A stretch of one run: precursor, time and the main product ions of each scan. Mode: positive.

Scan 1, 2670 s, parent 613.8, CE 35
594.8 100
566.2 86
596.3 46
205.1 36
592.9 31
499.2 22
577.6 21
525.8 21
568.5 21
415.2 11
560.5 9
583.6 9
315.2 9
558.8 9

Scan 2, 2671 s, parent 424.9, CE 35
407.0 100
355.5 19
203.3 19
401.5 13
173.4 11
297.4 8
339.6 8
321.9 7
379.3 7
155.0 6
338.2 6
415.9 5
362.9 5
336.9 4

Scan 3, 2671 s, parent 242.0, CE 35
201.0 100
224.2 65
233.2 25
206.1 21
209.3 12
242.1 10
182.1 9
223.3 7
154.0 6
176.1 4
83.1 4
126.8 4

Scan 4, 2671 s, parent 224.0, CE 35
182.9 100
207.1 30
200.9 15
178.0 6
193.0 5
206.1 4

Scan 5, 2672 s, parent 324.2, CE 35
268.2 100

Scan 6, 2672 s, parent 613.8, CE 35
557.5 100
595.4 58
440.2 53
555.3 40
560.0 38
601.0 37
591.2 23
286.5 19
596.4 19
353.4 18
400.4 16
528.7 12
381.6 10

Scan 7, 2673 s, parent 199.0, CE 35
181.1 100
158.0 85
96.9 51
121.1 42
107.0 25
82.9 25
69.0 24
163.1 24
110.9 17
81.0 16
100.1 15
95.0 14
108.9 14
123.9 13
128.1 13
142.0 13
164.1 12
171.2 11
123.2 11
113.9 10
86.0 10
156.3 10
85.0 9
134.9 9
139.2 9
93.1 8
97.9 8
153.3 6

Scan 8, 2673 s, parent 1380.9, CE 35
781.9 100
819.2 88

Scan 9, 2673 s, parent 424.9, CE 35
406.9 100
407.8 68
313.0 27
363.5 27
177.1 27
169.3 23
297.2 18
331.5 17
365.2 13
309.0 13
296.3 11
322.0 11
288.7 9
337.3 9
393.0 9
241.4 9
368.3 7
377.6 6

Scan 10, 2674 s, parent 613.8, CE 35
595.7 100
605.0 72
570.8 55
594.8 51
538.6 33
578.1 22
205.0 18
566.9 18
346.4 13
499.2 13
588.7 7

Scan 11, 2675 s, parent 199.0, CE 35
181.0 100
158.0 48
111.0 48
96.9 39
121.0 26
83.1 17
162.9 17
182.2 13
82.3 13
89.1 13
108.1 13
171.1 11
85.0 10
101.1 9
93.1 9
69.0 8
124.7 8
78.9 7
112.1 6
180.2 6
72.1 6
156.9 6
161.2 6
107.2 5
139.0 5
109.1 5
100.0 4
122.2 4

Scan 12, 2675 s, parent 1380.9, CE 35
864.6 100
834.5 80

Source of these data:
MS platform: LTQ-FT (Thermo Fisher Scientific)
Sample: a blank or control run
Dataset: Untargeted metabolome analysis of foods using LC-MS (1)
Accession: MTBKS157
